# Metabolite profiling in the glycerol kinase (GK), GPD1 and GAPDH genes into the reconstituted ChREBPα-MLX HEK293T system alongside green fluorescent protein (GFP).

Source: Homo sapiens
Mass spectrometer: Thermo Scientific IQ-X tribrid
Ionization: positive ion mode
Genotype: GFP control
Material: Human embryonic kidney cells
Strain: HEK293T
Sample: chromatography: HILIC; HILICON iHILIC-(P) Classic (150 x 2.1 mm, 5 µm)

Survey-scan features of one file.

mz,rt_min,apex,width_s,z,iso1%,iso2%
310.177,5.44,8.2e4,29,-,-,-
194.154,5.44,8.1e4,17,-,-,-
182.081,5.44,7.7e4,14,-,-,-
226.181,5.44,7.4e4,20,-,-,-
315.167,5.44,7.0e4,11,-,-,-
237.124,5.44,6.5e4,18,-,-,-
105.052,5.44,6.1e4,8,-,-,-
190.085,5.44,6.0e4,12,-,-,-
260.186,5.44,5.7e4,18,-,-,-
200.165,5.44,5.1e4,18,-,-,-
384.055,5.44,4.9e4,11,-,-,-
120.048,5.44,3.8e4,11,-,-,-
388.191,5.44,3.6e4,6,-,-,-
149.575,5.44,3.5e4,11,-,-,-
113.071,5.44,3.4e4,34,-,-,-
150.053,5.47,4.5e5,11,-,-,-
211.069,5.47,4.3e5,9,-,-,-
104.107,5.47,4.2e5,23,-,-,-
227.043,5.47,3.9e5,9,-,-,-
129.066,5.47,2.4e5,18,-,-,-
127.050,5.47,2.0e5,17,-,-,-
306.149,5.47,1.6e5,11,-,-,-
194.118,5.47,1.5e5,38,-,-,-
260.053,5.47,1.3e5,14,-,-,-
100.112,5.47,1.2e5,35,-,-,-
189.124,5.47,1.1e5,23,-,-,-
401.251,5.47,9.4e4,8,-,-,-
341.183,5.47,8.9e4,20,-,-,-
158.154,5.47,8.3e4,34,-,-,-
156.077,5.47,7.9e4,14,-,-,-
212.165,5.47,7.5e4,31,-,-,-
219.142,5.47,6.9e4,15,-,-,-
160.043,5.47,6.7e4,12,-,-,-
306.264,5.47,6.0e4,38,-,-,-
229.097,5.47,5.7e4,12,-,-,-
188.176,5.47,5.2e4,20,-,-,-
112.087,5.47,5.1e4,26,-,-,-
173.129,5.47,5.1e4,9,-,-,-
602.339,5.47,5.1e4,20,-,-,-
354.133,5.47,4.7e4,15,-,-,-
230.140,5.47,4.2e4,15,-,-,-
367.198,5.47,4.0e4,12,-,-,-
159.113,5.47,3.9e4,20,-,-,-
100.076,5.47,3.7e4,37,-,-,-
220.118,5.50,6.9e5,11,1,10,-
136.062,5.50,2.6e5,95,-,-,-
248.125,5.50,1.9e5,9,-,-,-
234.077,5.50,1.4e5,20,-,-,-
231.098,5.50,1.4e5,11,-,-,-
244.129,5.50,1.2e5,32,-,-,-
86.060,5.50,1.2e5,41,-,-,-
191.103,5.50,1.0e5,14,-,-,-
293.117,5.50,8.8e4,15,-,-,-
252.123,5.50,6.1e4,12,-,-,-
244.079,5.50,5.5e4,9,-,-,-
232.064,5.50,5.4e4,29,-,-,-
257.150,5.50,4.4e4,26,-,-,-
241.080,5.50,4.3e4,6,-,-,-
350.183,5.50,4.0e4,8,-,-,-
182.118,5.50,3.9e4,8,-,-,-
378.134,5.50,3.8e4,8,-,-,-
313.176,5.50,3.7e4,34,-,-,-
203.103,5.52,1.5e5,30,-,-,-
255.109,5.52,1.2e5,8,-,-,-
188.128,5.52,1.2e5,18,-,-,-
250.082,5.52,7.5e4,18,-,-,-
184.043,5.52,6.8e4,8,-,-,-
221.113,5.52,6.0e4,12,-,-,-
145.097,5.52,5.3e4,9,-,-,-
334.223,5.52,4.8e4,9,-,-,-
262.111,5.52,4.8e4,11,-,-,-
186.149,5.52,4.5e4,8,-,-,-
166.098,5.52,4.4e4,37,-,-,-
119.016,5.55,2.4e5,20,-,-,-
266.056,5.55,1.6e5,12,-,-,-
218.103,5.55,3.6e4,24,-,-,-
250.051,5.57,5.3e5,20,1,7,9
312.112,5.57,1.8e5,11,-,-,-
282.049,5.57,1.8e5,9,-,-,-
139.058,5.57,1.1e5,15,-,-,-
332.183,5.57,7.8e4,20,-,-,-
281.009,5.57,7.0e4,14,-,-,-
455.181,5.57,4.6e4,7,-,-,-
160.076,5.57,4.0e4,14,-,-,-
373.245,5.57,3.8e4,6,-,-,-
267.109,5.60,3.8e5,11,1,12,-
174.124,5.60,3.4e5,9,-,-,-
227.064,5.60,3.0e5,11,-,-,-
146.060,5.60,2.6e5,11,-,-,-
127.123,5.60,2.2e5,11,-,-,-
206.095,5.60,2.0e5,11,-,-,-
132.081,5.60,1.9e5,11,-,-,-
158.084,5.60,1.9e5,9,-,-,-
409.172,5.60,1.4e5,7,1,25,-
157.076,5.60,1.3e5,11,-,-,-
413.142,5.60,1.2e5,9,-,-,-
487.179,5.60,8.8e4,7,-,-,-
144.081,5.60,8.3e4,11,-,-,-
458.154,5.60,6.8e4,14,-,-,-
118.065,5.60,6.4e4,11,-,-,-
